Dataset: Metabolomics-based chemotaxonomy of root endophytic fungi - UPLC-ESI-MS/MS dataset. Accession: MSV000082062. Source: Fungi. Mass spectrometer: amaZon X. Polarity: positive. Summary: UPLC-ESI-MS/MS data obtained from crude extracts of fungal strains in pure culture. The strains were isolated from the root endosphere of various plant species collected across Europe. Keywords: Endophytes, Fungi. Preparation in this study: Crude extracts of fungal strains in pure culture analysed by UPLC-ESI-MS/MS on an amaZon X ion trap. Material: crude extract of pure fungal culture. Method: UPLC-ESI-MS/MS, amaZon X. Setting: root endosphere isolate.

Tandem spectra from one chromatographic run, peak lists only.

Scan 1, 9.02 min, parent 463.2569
| peak_mz | rel. int. |
| :--- | :--- |
| 261.1447 | 9 |
| 361.2613 | 31 |
| 402.2057 | 5 |
| 403.2857 | 23 |
| 404.2941 | 6 |
| 412.2554 | 7 |
| 419.0801 | 6 |
| 421.2978 | 66 |
| 422.2552 | 13 |
| 426.3076 | 7 |
| 427.2570 | 10 |
| 428.2728 | 27 |
| 443.2840 | 100 |
| 444.2892 | 36 |
| 444.8731 | 4 |
| 445.2530 | 74 |
| 446.2410 | 18 |
| 447.2025 | 5 |

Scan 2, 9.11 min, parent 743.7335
| peak_mz | rel. int. |
| :--- | :--- |
| 365.0546 | 7 |
| 394.0704 | 8 |
| 395.0938 | 11 |
| 513.2256 | 10 |
| 537.0983 | 7 |
| 539.2181 | 31 |
| 540.1415 | 8 |
| 541.1709 | 7 |
| 551.1417 | 12 |
| 567.1516 | 12 |
| 569.1721 | 56 |
| 570.2247 | 17 |
| 683.2994 | 16 |
| 695.3259 | 8 |
| 713.3163 | 100 |
| 714.3370 | 45 |
| 715.3478 | 9 |
| 725.3619 | 13 |

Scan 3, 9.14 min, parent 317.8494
| peak_mz | rel. int. |
| :--- | :--- |
| 102.0596 | 10 |
| 120.0618 | 10 |
| 191.9593 | 4 |
| 218.9612 | 4 |
| 235.7719 | 9 |
| 243.8970 | 8 |
| 252.0585 | 7 |
| 252.9621 | 5 |
| 270.3035 | 5 |
| 272.1181 | 7 |
| 281.1476 | 6 |
| 282.2632 | 43 |
| 283.1366 | 6 |
| 298.2527 | 51 |
| 299.1534 | 18 |
| 300.2034 | 100 |
| 301.1664 | 5 |
| 303.1432 | 9 |

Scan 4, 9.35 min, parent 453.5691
| peak_mz | rel. int. |
| :--- | :--- |
| 175.0981 | 100 |
| 176.1105 | 12 |
| 279.2273 | 8 |
| 311.2239 | 15 |
| 312.2056 | 6 |
| 434.1711 | 5 |
| 435.2654 | 3 |
| 436.2250 | 3 |
| 437.2623 | 2 |

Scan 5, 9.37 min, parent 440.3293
| peak_mz | rel. int. |
| :--- | :--- |
| 161.0931 | 7 |
| 275.1336 | 3 |
| 299.2303 | 100 |
| 300.2204 | 22 |
| 421.1694 | 6 |
| 422.1835 | 11 |
| 423.2150 | 8 |
| 424.2836 | 3 |

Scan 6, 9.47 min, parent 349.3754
| peak_mz | rel. int. |
| :--- | :--- |
| 189.0751 | 14 |
| 190.1053 | 3 |
| 201.0797 | 2 |
| 247.1115 | 4 |
| 331.1545 | 100 |
| 332.1518 | 21 |

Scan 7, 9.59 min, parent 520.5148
| peak_mz | rel. int. |
| :--- | :--- |
| 184.0309 | 100 |
| 185.0410 | 7 |
| 502.3044 | 83 |
| 503.2900 | 26 |
| 504.3215 | 5 |

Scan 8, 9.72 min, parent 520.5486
| peak_mz | rel. int. |
| :--- | :--- |
| 184.0402 | 71 |
| 185.0477 | 3 |
| 356.2793 | 9 |
| 365.1153 | 7 |
| 407.1973 | 4 |
| 431.2576 | 4 |
| 432.2899 | 3 |
| 445.1221 | 5 |
| 460.2296 | 4 |
| 461.1391 | 6 |
| 477.1972 | 11 |
| 479.1545 | 4 |
| 490.3497 | 3 |
| 500.2746 | 3 |
| 501.3185 | 8 |
| 502.3198 | 100 |
| 503.3190 | 25 |
| 504.2979 | 5 |

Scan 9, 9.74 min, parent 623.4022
| peak_mz | rel. int. |
| :--- | :--- |
| 349.0710 | 25 |
| 369.1552 | 35 |
| 423.2039 | 95 |
| 424.1937 | 27 |
| 477.1517 | 33 |
| 495.2148 | 46 |
| 551.1957 | 100 |
| 552.1485 | 20 |
| 569.2091 | 75 |
| 570.1674 | 36 |
| 574.0371 | 17 |
| 577.1782 | 23 |
| 581.0639 | 18 |
| 591.2314 | 23 |
| 604.2106 | 52 |
| 605.2034 | 28 |
| 606.3210 | 21 |
| 607.4137 | 30 |

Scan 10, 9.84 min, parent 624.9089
| peak_mz | rel. int. |
| :--- | :--- |
| 192.9461 | 5 |
| 263.0774 | 6 |
| 299.1607 | 9 |
| 300.1796 | 3 |
| 312.9689 | 3 |
| 348.1550 | 2 |
| 349.1258 | 100 |
| 350.0710 | 10 |
| 351.1335 | 3 |
| 419.1570 | 48 |
| 420.1611 | 11 |
| 421.1676 | 3 |
| 468.1434 | 5 |
| 469.1037 | 52 |
| 470.1011 | 8 |
| 471.1297 | 5 |
| 605.0798 | 2 |
| 623.1885 | 2 |

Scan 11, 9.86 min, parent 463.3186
| peak_mz | rel. int. |
| :--- | :--- |
| 255.1456 | 25 |
| 262.1714 | 9 |
| 263.1588 | 27 |
| 281.1169 | 24 |
| 305.1073 | 88 |
| 306.0213 | 9 |
| 307.1038 | 11 |
| 337.1652 | 10 |
| 385.2498 | 9 |
| 403.2814 | 30 |
| 419.2405 | 9 |
| 421.2721 | 46 |
| 427.3013 | 13 |
| 435.3438 | 15 |
| 443.3258 | 18 |
| 444.2518 | 29 |
| 445.2295 | 100 |
| 446.2792 | 19 |

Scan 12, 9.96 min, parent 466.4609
| peak_mz | rel. int. |
| :--- | :--- |
| 325.3029 | 51 |
| 326.2528 | 9 |
| 405.1719 | 9 |
| 406.2613 | 3 |
| 448.2579 | 100 |
| 449.2228 | 20 |
| 450.2688 | 5 |
